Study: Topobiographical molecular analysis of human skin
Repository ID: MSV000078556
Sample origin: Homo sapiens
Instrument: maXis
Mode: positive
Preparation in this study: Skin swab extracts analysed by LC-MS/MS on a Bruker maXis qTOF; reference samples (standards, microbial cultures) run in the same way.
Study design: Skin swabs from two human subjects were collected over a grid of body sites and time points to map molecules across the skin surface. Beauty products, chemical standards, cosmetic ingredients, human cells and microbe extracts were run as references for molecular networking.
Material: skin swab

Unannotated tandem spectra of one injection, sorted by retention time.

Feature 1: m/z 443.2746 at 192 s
mass/charge | I(rel)
443.2696 | 32
441.7684 | 9
438.2312 | 10
437.7359 | 53
437.2363 | 96
436.2696 | 10
435.7554 | 12
435.2597 | 50
434.7570 | 100
426.7448 | 23
426.2442 | 47
393.2116 | 13
133.0853 | 18
99.0448 | 9

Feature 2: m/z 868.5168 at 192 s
mass/charge | I(rel)
868.5132 | 100
852.4943 | 10
851.4832 | 34
445.7107 | 9
347.1747 | 8
293.0274 | 9
241.0945 | 8
204.9943 | 8
195.1246 | 7
175.0829 | 8
173.0631 | 8
162.0650 | 8
129.1069 | 9
111.0472 | 8

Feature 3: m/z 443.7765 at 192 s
mass/charge | I(rel)
443.7753 | 20
438.2427 | 16
437.7349 | 35
437.2365 | 100
435.2633 | 41
434.7567 | 96
426.7499 | 17
426.2455 | 30
307.1667 | 15
263.1472 | 11
261.1295 | 11
177.1071 | 10
133.0825 | 10
99.0419 | 10

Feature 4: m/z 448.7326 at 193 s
mass/charge | I(rel)
448.7300 | 98
446.8006 | 30
446.7500 | 38
446.2531 | 59
445.7534 | 44
441.7708 | 33
438.2369 | 23
437.7382 | 88
437.2344 | 100
433.2242 | 24
416.2654 | 17
402.7197 | 19
393.2070 | 20
340.1737 | 28

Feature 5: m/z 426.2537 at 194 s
mass/charge | I(rel)
426.2510 | 18
423.2673 | 10
418.2403 | 9
417.7439 | 37
417.2377 | 100
415.7592 | 11
415.2610 | 22
414.7589 | 13
406.7460 | 11
406.2408 | 8
276.1550 | 7
232.1269 | 13
177.1088 | 12
133.0851 | 17

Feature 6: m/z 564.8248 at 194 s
mass/charge | I(rel)
564.8228 | 100
562.8471 | 32
562.3428 | 45
557.3105 | 22
556.8085 | 72
556.3061 | 99
554.8229 | 20
554.3337 | 53
553.8294 | 61
545.3118 | 43
393.2096 | 17
343.0985 | 19
181.0483 | 21
133.0841 | 20

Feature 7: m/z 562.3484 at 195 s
mass/charge | I(rel)
557.3101 | 21
556.8099 | 30
556.3056 | 76
555.3317 | 22
554.8333 | 56
554.3317 | 48
553.8275 | 100
545.3207 | 20
481.2661 | 16
415.1833 | 16
350.1634 | 19
305.1574 | 15
137.0556 | 15
133.0850 | 22

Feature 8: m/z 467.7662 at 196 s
mass/charge | I(rel)
467.7599 | 100
466.1826 | 12
465.7791 | 20
465.2888 | 22
459.7530 | 38
459.2496 | 74
457.2719 | 29
456.7719 | 47
448.2600 | 18
349.1893 | 12
347.1649 | 11
233.0745 | 11
177.1115 | 12
133.0845 | 15

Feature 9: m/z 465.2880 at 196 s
mass/charge | I(rel)
465.2856 | 59
463.7795 | 15
463.1563 | 22
462.8363 | 17
459.7512 | 47
459.2495 | 100
457.7850 | 20
457.2765 | 52
456.7711 | 52
448.7600 | 18
448.2561 | 43
252.1210 | 24
133.0849 | 21
121.0266 | 16

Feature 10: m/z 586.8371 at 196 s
mass/charge | I(rel)
586.8312 | 100
584.8585 | 22
584.3526 | 43
579.3214 | 11
578.8207 | 32
578.3207 | 34
576.3419 | 19
575.8442 | 37
567.3433 | 9
437.2313 | 8
393.2102 | 11
261.1322 | 8
217.1045 | 9
133.0842 | 12

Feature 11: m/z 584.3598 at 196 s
mass/charge | I(rel)
584.3550 | 100
582.2708 | 17
579.3225 | 44
578.8209 | 77
578.3170 | 68
576.3458 | 79
575.8408 | 92
567.3337 | 23
563.3097 | 15
481.2639 | 18
478.2249 | 16
437.2379 | 28
261.1306 | 16
133.0852 | 22

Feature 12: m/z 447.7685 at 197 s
mass/charge | I(rel)
447.7632 | 100
445.7842 | 12
445.2864 | 18
439.7515 | 49
439.2509 | 99
437.7740 | 15
437.2721 | 34
436.7737 | 35
428.7589 | 15
428.2604 | 34
254.1428 | 11
221.1346 | 19
177.1136 | 9
133.0838 | 33

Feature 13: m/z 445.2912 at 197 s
mass/charge | I(rel)
445.2902 | 44
439.7531 | 45
439.2522 | 65
437.7821 | 14
437.2734 | 38
436.7729 | 100
428.2622 | 25
382.2164 | 10
276.1464 | 15
263.1448 | 12
252.0675 | 10
221.1396 | 21
177.1154 | 13
133.0852 | 27

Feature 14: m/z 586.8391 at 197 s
mass/charge | I(rel)
586.8333 | 100
584.8583 | 24
584.3550 | 41
579.3216 | 17
578.8203 | 22
578.3207 | 59
576.8434 | 10
576.3417 | 28
575.8422 | 39
567.3239 | 13
481.2620 | 15
393.2086 | 15
349.1826 | 15
133.0853 | 20

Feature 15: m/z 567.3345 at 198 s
mass/charge | I(rel)
564.8201 | 100
559.1838 | 51
556.3119 | 59
426.2547 | 37
394.1439 | 39
365.1952 | 40
338.4067 | 37
328.1859 | 40
283.0903 | 41
273.0616 | 34
201.1158 | 36
199.0993 | 54
177.1111 | 59
96.0601 | 36

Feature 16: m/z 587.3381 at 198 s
mass/charge | I(rel)
587.3344 | 42
585.3206 | 16
584.8521 | 27
584.3619 | 22
578.8223 | 43
578.3179 | 100
576.8428 | 18
576.3401 | 19
575.8372 | 28
437.2310 | 15
393.2076 | 16
261.1325 | 14
239.1458 | 13
177.1112 | 13

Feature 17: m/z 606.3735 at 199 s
mass/charge | I(rel)
606.3683 | 100
601.3376 | 18
600.8369 | 30
600.3337 | 73
598.8505 | 16
598.3533 | 36
597.8560 | 58
589.3391 | 17
479.2433 | 13
477.2328 | 15
437.2338 | 12
349.1826 | 12
287.1432 | 12
133.0847 | 29

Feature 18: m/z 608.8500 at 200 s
mass/charge | I(rel)
608.8455 | 100
606.8706 | 33
606.3692 | 53
600.8291 | 22
600.3339 | 39
599.3590 | 11
598.8507 | 14
598.3569 | 18
597.8539 | 37
589.8384 | 9
589.3413 | 13
525.2797 | 11
393.2077 | 9
133.0856 | 11

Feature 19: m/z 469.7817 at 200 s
mass/charge | I(rel)
469.7786 | 100
468.2180 | 15
467.7993 | 17
467.3002 | 59
462.2702 | 18
461.7633 | 65
461.2632 | 62
459.7902 | 15
459.2882 | 24
458.7876 | 40
450.2686 | 22
298.1644 | 14
265.1675 | 16
133.0860 | 14

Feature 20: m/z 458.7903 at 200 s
mass/charge | I(rel)
458.7860 | 100
451.7816 | 13
450.7769 | 14
450.2726 | 56
309.1886 | 14
295.6902 | 23
265.1676 | 21
251.1611 | 11
243.1501 | 22
221.1352 | 31
210.1134 | 12
195.1226 | 14
177.1106 | 17
162.0294 | 12

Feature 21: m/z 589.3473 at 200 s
mass/charge | I(rel)
589.3412 | 100
587.8275 | 16
586.8326 | 17
578.8275 | 11
578.3171 | 14
576.3365 | 12
243.1201 | 13
195.1188 | 10
177.1124 | 19
151.0854 | 10
137.0600 | 20
133.0832 | 23
111.0445 | 15
110.0300 | 11

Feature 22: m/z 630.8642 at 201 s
mass/charge | I(rel)
630.8586 | 100
628.8833 | 28
628.3807 | 32
623.3503 | 10
622.8500 | 12
622.3452 | 32
620.8691 | 6
620.3669 | 15
619.8680 | 22
611.3610 | 4
437.2343 | 4
305.1559 | 6
261.1297 | 4
133.0856 | 5

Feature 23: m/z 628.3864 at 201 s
mass/charge | I(rel)
628.3830 | 100
626.8427 | 9
623.3475 | 16
622.8508 | 18
622.3499 | 41
620.8755 | 13
620.3693 | 42
619.8706 | 41
611.8560 | 12
611.3535 | 17
481.2598 | 15
349.1773 | 16
261.1301 | 13
243.1214 | 9

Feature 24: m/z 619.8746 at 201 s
mass/charge | I(rel)
619.8666 | 100
611.8581 | 10
611.3555 | 16
609.3147 | 6
481.2581 | 7
393.2018 | 8
393.1459 | 7
365.1313 | 5
349.1830 | 6
305.1607 | 5
221.1326 | 8
175.0908 | 7
139.0762 | 7
133.0839 | 9

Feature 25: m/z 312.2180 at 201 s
mass/charge | I(rel)
312.2162 | 100
310.2982 | 8
310.1371 | 8
297.1222 | 8
264.1793 | 9
261.1393 | 8
253.1406 | 20
211.1977 | 8
189.1610 | 9
183.0989 | 8
149.0584 | 22
135.9475 | 9
123.1134 | 13
105.0316 | 14

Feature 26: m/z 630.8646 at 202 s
mass/charge | I(rel)
630.8588 | 100
628.8865 | 32
628.3824 | 24
623.3461 | 10
622.8461 | 19
622.3473 | 24
620.8701 | 8
620.3698 | 9
619.8682 | 27
481.2607 | 5
393.2108 | 8
349.1813 | 8
217.1014 | 5
133.0858 | 13

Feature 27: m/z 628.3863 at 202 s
mass/charge | I(rel)
628.3840 | 100
623.3563 | 10
622.8558 | 19
622.3499 | 38
621.3622 | 9
620.3668 | 25
619.8734 | 52
481.2589 | 10
437.2394 | 14
393.2061 | 9
349.1830 | 12
306.1580 | 13
243.1294 | 10
133.0854 | 21

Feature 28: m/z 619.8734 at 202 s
mass/charge | I(rel)
619.8695 | 100
617.2208 | 14
611.8635 | 15
611.3571 | 38
610.7682 | 11
603.7328 | 13
569.2925 | 15
507.2930 | 14
490.2081 | 11
481.2622 | 27
331.1552 | 16
261.1319 | 25
147.0755 | 12
133.0865 | 22

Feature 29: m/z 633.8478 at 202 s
mass/charge | I(rel)
633.8438 | 100
631.8647 | 28
631.3621 | 71
630.8571 | 92
630.3292 | 18
623.3475 | 15
622.8465 | 10
622.3420 | 29
437.2268 | 12
393.2073 | 18
305.1609 | 15
261.1319 | 12
133.0847 | 15
89.0595 | 10

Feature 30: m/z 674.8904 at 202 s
mass/charge | I(rel)
674.8830 | 100
672.9148 | 53
672.3997 | 25
667.3753 | 18
666.8813 | 20
666.3751 | 11
664.8914 | 10
664.3892 | 18
663.8942 | 18
481.2596 | 16
437.2293 | 12
349.1852 | 12
305.1552 | 14
197.0806 | 10

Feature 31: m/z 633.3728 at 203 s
mass/charge | I(rel)
633.3658 | 100
631.8513 | 4
631.3557 | 9
630.8585 | 15
630.3293 | 9
622.3441 | 6
611.8738 | 3
419.2155 | 3
365.1306 | 3
188.1260 | 3
181.0849 | 4
133.0835 | 14
111.0454 | 4
91.0485 | 3

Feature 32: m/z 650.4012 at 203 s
mass/charge | I(rel)
650.3967 | 100
645.3596 | 12
644.8636 | 10
644.3608 | 47
642.8706 | 13
642.3816 | 34
641.8807 | 43
630.3355 | 10
481.2620 | 13
437.2346 | 11
393.2085 | 13
337.1403 | 11
133.0833 | 20
111.0421 | 13

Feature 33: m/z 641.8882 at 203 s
mass/charge | I(rel)
641.8791 | 100
634.3680 | 6
633.8658 | 18
633.3655 | 10
481.2592 | 7
469.5345 | 5
437.2411 | 6
394.2061 | 5
350.1855 | 6
327.2032 | 5
239.1582 | 7
177.1093 | 7
133.0846 | 23
111.0425 | 6

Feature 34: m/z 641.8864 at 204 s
mass/charge | I(rel)
641.8844 | 100
634.3673 | 6
633.8645 | 11
633.3567 | 16
584.2734 | 6
541.1606 | 6
437.2322 | 11
417.1460 | 9
351.1994 | 7
283.1773 | 8
243.1242 | 6
177.1117 | 6
133.0857 | 11
124.0786 | 5

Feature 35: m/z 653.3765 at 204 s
mass/charge | I(rel)
653.3715 | 100
651.4005 | 38
650.8941 | 56
650.3914 | 51
645.3679 | 22
644.8636 | 19
644.3570 | 43
642.8893 | 16
642.3932 | 20
641.8817 | 33
481.2591 | 26
437.2366 | 19
337.1012 | 21
133.0832 | 29

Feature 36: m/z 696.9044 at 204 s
mass/charge | I(rel)
696.8985 | 100
694.9272 | 38
694.4209 | 33
686.4076 | 16
685.9099 | 10
655.3459 | 10
481.2598 | 19
437.2350 | 14
352.2274 | 10
305.1610 | 10
261.1328 | 11
240.2371 | 10
217.0950 | 11
133.0839 | 18

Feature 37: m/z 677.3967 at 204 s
mass/charge | I(rel)
675.8851 | 55
675.3826 | 85
674.8832 | 100
674.3575 | 35
667.3849 | 12
666.3732 | 45
525.2748 | 9
438.2426 | 9
351.1717 | 16
335.1768 | 14
283.1874 | 10
155.0705 | 9
133.0838 | 11
111.0398 | 10

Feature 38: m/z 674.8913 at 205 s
mass/charge | I(rel)
674.8852 | 100
672.9092 | 43
672.4079 | 47
666.8679 | 11
666.3714 | 11
664.9031 | 5
664.3956 | 10
663.8951 | 23
437.2329 | 5
393.2103 | 6
349.1841 | 9
261.1307 | 6
177.1113 | 6
133.0847 | 19

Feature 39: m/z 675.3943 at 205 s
mass/charge | I(rel)
675.3868 | 100
673.4043 | 29
672.9084 | 57
672.4060 | 86
666.8666 | 11
666.3779 | 40
664.3975 | 23
663.8893 | 21
525.2894 | 9
481.2593 | 12
393.2148 | 14
349.1815 | 9
305.1579 | 13
133.0858 | 17

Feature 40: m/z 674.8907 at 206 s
mass/charge | I(rel)
674.8845 | 100
672.9091 | 51
672.4064 | 42
666.8719 | 12
666.3696 | 19
664.8917 | 10
663.8903 | 16
525.2821 | 6
481.2617 | 7
438.2347 | 5
365.1382 | 5
349.1730 | 6
177.1109 | 6
133.0851 | 14

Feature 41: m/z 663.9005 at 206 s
mass/charge | I(rel)
663.8943 | 100
660.8595 | 12
655.3801 | 47
635.3494 | 12
613.3318 | 15
602.3214 | 12
526.2834 | 12
481.2657 | 20
437.2332 | 14
393.2184 | 20
323.1439 | 15
155.0711 | 11
133.0838 | 23
109.0666 | 12

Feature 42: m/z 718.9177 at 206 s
mass/charge | I(rel)
718.9073 | 100
716.9362 | 64
716.4299 | 58
708.4197 | 24
707.9396 | 15
706.2722 | 16
549.2890 | 15
526.2952 | 19
525.2966 | 18
481.2576 | 21
437.2397 | 24
393.2123 | 16
305.1553 | 19
133.0825 | 41

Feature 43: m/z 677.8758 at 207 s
mass/charge | I(rel)
677.8837 | 100
675.8793 | 24
675.3823 | 47
674.8818 | 62
674.3541 | 18
666.8788 | 12
666.3739 | 20
633.3615 | 10
437.2295 | 15
393.2158 | 10
365.1340 | 25
287.1488 | 10
177.1092 | 11
133.0841 | 25

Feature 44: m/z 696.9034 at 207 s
mass/charge | I(rel)
696.8985 | 100
694.9225 | 37
694.4221 | 51
689.3925 | 8
688.8849 | 4
688.3876 | 14
686.9122 | 8
686.4109 | 9
685.9050 | 12
525.2840 | 6
481.2625 | 7
177.1117 | 4
175.0934 | 4
133.0851 | 12

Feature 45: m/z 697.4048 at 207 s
mass/charge | I(rel)
697.4009 | 100
695.4232 | 28
694.9212 | 69
694.4224 | 80
689.3892 | 9
688.8862 | 14
688.3873 | 24
686.4007 | 11
685.9072 | 23
482.2683 | 9
481.2640 | 9
437.2330 | 20
139.0739 | 9
133.0845 | 35

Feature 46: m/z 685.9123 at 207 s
mass/charge | I(rel)
685.9088 | 100
684.3427 | 8
677.4021 | 9
525.2875 | 18
437.2321 | 20
393.2118 | 9
305.1584 | 10
221.1370 | 8
217.1072 | 12
195.1162 | 9
181.0429 | 8
177.1099 | 10
133.0858 | 22
111.0460 | 11

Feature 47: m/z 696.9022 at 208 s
mass/charge | I(rel)
696.8981 | 100
694.9230 | 41
694.4231 | 79
689.3936 | 9
688.8942 | 9
688.3929 | 17
686.4106 | 8
685.9061 | 28
525.2885 | 18
481.2597 | 13
437.2361 | 12
349.1824 | 10
261.1287 | 9
133.0840 | 21

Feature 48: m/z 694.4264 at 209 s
mass/charge | I(rel)
694.4192 | 100
688.8834 | 14
686.9042 | 16
685.9122 | 24
675.2686 | 11
525.2908 | 26
481.2577 | 20
479.2603 | 11
351.2150 | 11
314.0888 | 11
313.0891 | 23
151.0386 | 18
134.0891 | 12
133.0843 | 23

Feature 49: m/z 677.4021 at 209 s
mass/charge | I(rel)
677.3931 | 45
675.8864 | 10
675.2717 | 8
365.1351 | 14
345.1679 | 14
337.1041 | 6
331.0984 | 8
327.1566 | 13
314.0948 | 20
313.0909 | 100
295.0794 | 7
169.0486 | 26
151.0381 | 55
137.0582 | 7

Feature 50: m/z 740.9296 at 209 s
mass/charge | I(rel)
740.9258 | 100
739.2198 | 28
738.9434 | 42
738.4437 | 65
734.4484 | 15
733.4075 | 18
732.4160 | 15
721.4172 | 19
525.2885 | 17
481.2573 | 26
415.2437 | 15
282.6923 | 15
247.1299 | 16
133.0844 | 33

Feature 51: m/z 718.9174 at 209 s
mass/charge | I(rel)
718.9138 | 100
716.9415 | 46
716.4343 | 55
710.9000 | 7
710.4032 | 5
708.9216 | 4
708.4267 | 9
707.9184 | 16
481.2609 | 6
437.2297 | 5
349.1810 | 5
305.1562 | 4
177.1120 | 6
133.0849 | 11

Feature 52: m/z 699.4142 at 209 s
mass/charge | I(rel)
699.4058 | 100
697.8986 | 8
697.3959 | 15
697.2449 | 21
696.8977 | 12
688.8864 | 5
686.8942 | 5
625.3541 | 6
526.2840 | 6
361.2111 | 5
351.2080 | 5
177.1126 | 7
155.0694 | 5
133.0869 | 14

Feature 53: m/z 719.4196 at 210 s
mass/charge | I(rel)
719.4142 | 100
717.4405 | 43
716.9345 | 62
716.4334 | 81
711.3939 | 15
710.3947 | 15
707.9215 | 21
569.3209 | 14
525.2881 | 19
481.2660 | 14
437.2326 | 14
343.0925 | 14
155.0708 | 12
133.0825 | 28

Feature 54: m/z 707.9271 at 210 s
mass/charge | I(rel)
707.9235 | 100
699.9133 | 16
699.4152 | 11
569.3154 | 11
481.2633 | 11
437.2325 | 10
419.2271 | 11
391.1776 | 9
365.1389 | 22
363.1734 | 9
287.1457 | 8
263.1657 | 8
155.0711 | 12
133.0849 | 33

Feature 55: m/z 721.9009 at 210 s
mass/charge | I(rel)
721.8937 | 100
719.9183 | 33
719.4144 | 65
718.9119 | 72
718.3932 | 8
711.3997 | 6
710.9051 | 10
710.3940 | 14
525.2983 | 6
481.2574 | 8
437.2321 | 6
393.2109 | 9
177.1126 | 5
133.0846 | 7

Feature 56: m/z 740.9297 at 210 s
mass/charge | I(rel)
740.9206 | 100
739.3116 | 12
739.2118 | 16
738.9478 | 56
738.4505 | 52
730.4457 | 15
730.4052 | 11
729.9395 | 13
415.2442 | 13
407.7588 | 10
349.1793 | 17
305.1645 | 9
195.1164 | 11
133.0837 | 22

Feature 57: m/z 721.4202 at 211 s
mass/charge | I(rel)
721.4115 | 100
719.9181 | 20
719.4174 | 32
718.9117 | 34
718.3810 | 8
710.8959 | 11
710.4064 | 10
569.3101 | 7
407.2145 | 6
371.2189 | 6
243.1222 | 6
183.1123 | 7
177.1103 | 6
133.0842 | 20

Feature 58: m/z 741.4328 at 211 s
mass/charge | I(rel)
741.4256 | 81
739.4514 | 30
739.2173 | 10
738.9506 | 100
738.4463 | 70
733.4042 | 12
732.9087 | 10
730.4324 | 14
729.9345 | 12
525.2847 | 9
481.2600 | 9
437.2323 | 11
177.1123 | 9
133.0870 | 23

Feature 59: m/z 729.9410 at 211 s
mass/charge | I(rel)
729.9343 | 100
728.3694 | 11
726.9146 | 16
723.4709 | 10
721.4066 | 21
481.2668 | 8
421.1820 | 8
378.2040 | 8
329.2094 | 7
325.0848 | 10
177.1113 | 13
175.1074 | 11
133.0842 | 11
131.0684 | 12

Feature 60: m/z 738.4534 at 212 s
mass/charge | I(rel)
738.4488 | 100
732.9060 | 6
732.4194 | 5
730.9377 | 7
730.4427 | 10
729.9297 | 19
613.3298 | 5
569.3004 | 8
481.2614 | 8
437.2372 | 9
393.2069 | 5
261.1236 | 6
202.1149 | 5
133.0848 | 7

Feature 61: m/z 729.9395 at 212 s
mass/charge | I(rel)
729.9328 | 100
554.2855 | 7
481.2683 | 9
445.2233 | 7
362.2061 | 8
353.1004 | 7
236.1251 | 9
221.1133 | 10
221.0850 | 7
219.1371 | 8
206.0657 | 8
177.1021 | 10
176.1127 | 9
133.0844 | 21

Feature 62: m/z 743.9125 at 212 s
mass/charge | I(rel)
743.9130 | 98
741.9278 | 67
741.4252 | 74
740.9212 | 100
740.3910 | 11
740.2239 | 10
739.9610 | 10
733.4319 | 8
732.4141 | 11
569.3225 | 8
481.2579 | 8
463.2591 | 9
177.1140 | 8
133.0862 | 17

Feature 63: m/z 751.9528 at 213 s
mass/charge | I(rel)
751.9435 | 100
749.3191 | 11
657.3611 | 9
613.3403 | 14
525.2863 | 9
374.2283 | 9
342.6883 | 10
217.1212 | 9
203.1142 | 9
155.0756 | 8
133.0860 | 17
123.0797 | 8
103.0355 | 9
95.0805 | 8

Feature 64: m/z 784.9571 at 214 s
mass/charge | I(rel)
784.9528 | 100
782.9783 | 30
782.4686 | 41
774.9763 | 11
774.4589 | 13
773.9593 | 10
569.3084 | 8
389.1822 | 8
287.1507 | 8
225.1120 | 8
221.1346 | 7
177.1115 | 9
157.0848 | 9
133.0830 | 12

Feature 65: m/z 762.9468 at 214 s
mass/charge | I(rel)
760.9551 | 48
760.4701 | 98
601.3362 | 30
419.2264 | 29
401.1799 | 34
349.1610 | 32
343.1035 | 54
330.1083 | 32
283.1689 | 100
235.1305 | 36
222.1419 | 30
189.1273 | 37
181.0437 | 60
133.0843 | 59

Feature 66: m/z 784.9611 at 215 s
mass/charge | I(rel)
784.9503 | 100
782.9728 | 59
782.4781 | 50
773.9453 | 21
630.6594 | 16
366.1365 | 30
365.1348 | 54
261.1263 | 16
213.1262 | 15
210.1154 | 12
177.1081 | 22
134.0889 | 14
133.0872 | 23
107.0474 | 13

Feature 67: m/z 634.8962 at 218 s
mass/charge | I(rel)
634.8898 | 100
632.8882 | 10
632.7131 | 15
632.4081 | 10
626.8854 | 16
365.1439 | 9
340.1386 | 9
261.1434 | 10
251.1371 | 10
249.1105 | 11
187.0530 | 9
177.1118 | 11
133.0815 | 11
111.0732 | 12

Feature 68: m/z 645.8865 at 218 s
mass/charge | I(rel)
645.8862 | 58
643.9150 | 50
643.4026 | 100
637.8546 | 10
635.4019 | 14
634.8785 | 22
601.7162 | 10
599.6160 | 10
481.1509 | 10
387.8887 | 10
362.2109 | 10
333.1603 | 10
135.0818 | 11
133.0858 | 11

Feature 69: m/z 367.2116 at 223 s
mass/charge | I(rel)
367.2063 | 24
365.1906 | 20
365.1337 | 100
352.1228 | 7
331.1495 | 7
315.1244 | 7
265.1463 | 7
229.0758 | 11
226.1573 | 8
219.1356 | 7
195.0975 | 25
123.1171 | 8
109.0687 | 7
93.0674 | 9

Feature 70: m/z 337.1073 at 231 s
mass/charge | I(rel)
335.1755 | 100
334.9590 | 34
281.0665 | 38
277.1418 | 32
268.1068 | 34
263.0879 | 34
248.1340 | 32
235.1822 | 32
191.1018 | 35
189.0542 | 32
133.1019 | 32
128.9849 | 40
121.0914 | 34
105.0370 | 32

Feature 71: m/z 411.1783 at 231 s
mass/charge | I(rel)
223.0787 | 5
218.0851 | 11
217.0827 | 100

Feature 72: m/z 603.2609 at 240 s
mass/charge | I(rel)
563.8061 | 10
507.6919 | 9
375.0407 | 9
366.1413 | 13
366.0966 | 9
365.1359 | 100
349.2044 | 9
262.1109 | 11
261.1130 | 32
226.1217 | 9
151.1151 | 8
151.0760 | 9
125.0617 | 9
123.0466 | 10

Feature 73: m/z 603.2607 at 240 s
mass/charge | I(rel)
583.8792 | 11
527.1733 | 10
409.7361 | 12
366.1398 | 26
365.1341 | 100
323.1199 | 10
277.1275 | 11
276.1024 | 10
272.1589 | 10
263.1042 | 10
261.1085 | 18
161.0617 | 10
151.0807 | 10
99.0408 | 10

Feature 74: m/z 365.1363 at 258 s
mass/charge | I(rel)
365.1347 | 100
363.2130 | 8
362.3217 | 9
350.2038 | 10
349.2111 | 9
348.2569 | 9
299.0786 | 10
217.1006 | 8
189.1225 | 8
189.1034 | 10
167.0685 | 8
149.0591 | 9
133.1019 | 8
105.0716 | 8

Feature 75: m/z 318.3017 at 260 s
mass/charge | I(rel)
318.2985 | 100
303.2256 | 8
300.1247 | 8
299.0476 | 8
283.1837 | 9
279.1166 | 9
261.1084 | 8
245.1957 | 10
226.0973 | 8
155.0777 | 9
154.1334 | 9
143.0882 | 11
141.0927 | 7
105.0227 | 8

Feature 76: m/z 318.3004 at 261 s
mass/charge | I(rel)
318.2974 | 100
237.1026 | 8
217.9716 | 8
215.1249 | 8
189.0803 | 7
175.0960 | 7
173.0473 | 7
167.0842 | 7
164.1114 | 7
145.0594 | 8
133.0584 | 7
123.0773 | 7
105.0329 | 9
99.0448 | 8

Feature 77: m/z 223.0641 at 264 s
mass/charge | I(rel)
223.0636 | 85
209.0094 | 60
208.0335 | 47
207.0318 | 100
198.1301 | 23
197.0067 | 22
193.0750 | 25
190.9972 | 34
189.9742 | 23
175.9773 | 26
171.0136 | 38
155.9756 | 22
151.0296 | 27
134.0111 | 26

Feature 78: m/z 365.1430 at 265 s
mass/charge | I(rel)
349.2336 | 96
327.1744 | 88
267.1410 | 84
263.1203 | 80
235.1732 | 100
189.1609 | 92
167.1074 | 92
167.0688 | 88
162.1308 | 80
159.1122 | 88
145.0962 | 96
141.1141 | 80
135.1119 | 84
94.9603 | 80

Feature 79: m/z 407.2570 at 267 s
mass/charge | I(rel)
407.2521 | 100
405.2261 | 8
371.2363 | 13
353.1008 | 7
352.0854 | 6
347.1844 | 9
295.1002 | 6
266.0697 | 6
229.1413 | 7
223.1149 | 6
208.0858 | 6
196.1339 | 7
186.0457 | 7
139.0485 | 11

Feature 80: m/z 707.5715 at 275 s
mass/charge | I(rel)
707.5651 | 92
704.5553 | 7
534.4146 | 6
533.9132 | 6
399.2588 | 9
367.2764 | 6
366.2799 | 14
365.2766 | 100
355.2591 | 7
307.2702 | 32
262.2133 | 15
241.2328 | 12
240.2317 | 37
126.0534 | 10

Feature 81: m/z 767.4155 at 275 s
mass/charge | I(rel)
739.1211 | 7
616.0013 | 6
441.7650 | 6
371.2148 | 6
366.2796 | 28
365.2746 | 100
344.2984 | 7
343.2930 | 8
307.2708 | 8
304.9764 | 6
241.2377 | 18
240.2306 | 31
199.1103 | 6
131.0865 | 6

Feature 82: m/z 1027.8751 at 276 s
mass/charge | I(rel)
935.8052 | 6
707.5735 | 15
687.5862 | 13
686.5842 | 36
685.5811 | 79
381.2435 | 7
366.2826 | 6
365.2724 | 20
344.2941 | 14
343.2915 | 27
269.1497 | 6
241.2352 | 15
240.2309 | 100
219.1915 | 6

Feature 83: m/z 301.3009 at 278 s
mass/charge | I(rel)
299.2058 | 5
242.1914 | 5
241.2344 | 28
240.2311 | 100
218.8824 | 5
217.0449 | 5
202.1292 | 5
192.0291 | 5
191.1017 | 5
187.1074 | 5
175.0222 | 6
156.0598 | 5
152.1872 | 6
138.0230 | 5

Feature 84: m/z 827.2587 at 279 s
mass/charge | I(rel)
708.7971 | 6
590.1409 | 6
434.1595 | 6
427.2257 | 6
426.1229 | 37
425.2309 | 6
425.1192 | 100
423.2332 | 12
421.7348 | 6
396.0730 | 13
395.0708 | 41
226.0645 | 5
161.1020 | 5
129.1001 | 5

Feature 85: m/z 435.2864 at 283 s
mass/charge | I(rel)
435.2838 | 100
433.2615 | 11
417.2884 | 12
414.2641 | 8
246.1153 | 9
211.0945 | 8
203.0859 | 8
203.0661 | 8
153.0126 | 8
139.0470 | 9
139.0036 | 7
121.0367 | 21
112.0497 | 8
95.0844 | 8

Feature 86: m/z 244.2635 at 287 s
mass/charge | I(rel)
244.2611 | 100
227.1975 | 8
222.1181 | 9
210.0520 | 9
209.1482 | 8
202.1462 | 10
201.0622 | 9
198.1379 | 10
196.0865 | 8
175.1038 | 9
111.0795 | 14
103.0557 | 8

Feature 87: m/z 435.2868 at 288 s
mass/charge | I(rel)
435.2822 | 100
433.2554 | 8
433.1475 | 40
403.1043 | 9
345.0636 | 16
344.0475 | 10
317.0609 | 10
299.0523 | 8
291.1583 | 13
215.0840 | 6
178.0681 | 6
165.0535 | 10
139.0491 | 11
122.0384 | 8

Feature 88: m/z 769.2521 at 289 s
mass/charge | I(rel)
540.3005 | 10
494.2349 | 10
456.1371 | 30
455.1284 | 69
440.1056 | 23
425.0810 | 22
361.4170 | 12
338.1126 | 23
337.2167 | 12
337.1037 | 100
336.2256 | 21
335.2182 | 68
334.2028 | 13
109.1020 | 10

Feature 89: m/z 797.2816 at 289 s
mass/charge | I(rel)
702.6496 | 8
456.1377 | 19
455.1304 | 48
425.0820 | 15
366.1393 | 32
365.2153 | 9
365.1907 | 8
365.1332 | 100
363.2118 | 19
350.0962 | 10
199.1498 | 8
182.1022 | 10
115.0751 | 8
99.0408 | 8

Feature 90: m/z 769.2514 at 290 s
mass/charge | I(rel)
762.0587 | 11
537.7250 | 10
489.7458 | 10
455.1314 | 38
440.1011 | 10
425.0868 | 30
341.1900 | 12
338.1837 | 12
338.1056 | 23
337.2227 | 10
337.1038 | 100
336.2239 | 23
335.2182 | 78
317.1979 | 11

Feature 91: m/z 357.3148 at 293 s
mass/charge | I(rel)
300.1631 | 7
297.3109 | 6
255.2486 | 40
254.2469 | 100
239.2675 | 7
178.9715 | 6
175.0002 | 6
163.0738 | 20
163.0309 | 7
149.0909 | 6
149.0569 | 7
147.0756 | 6
115.0560 | 9
105.0350 | 18
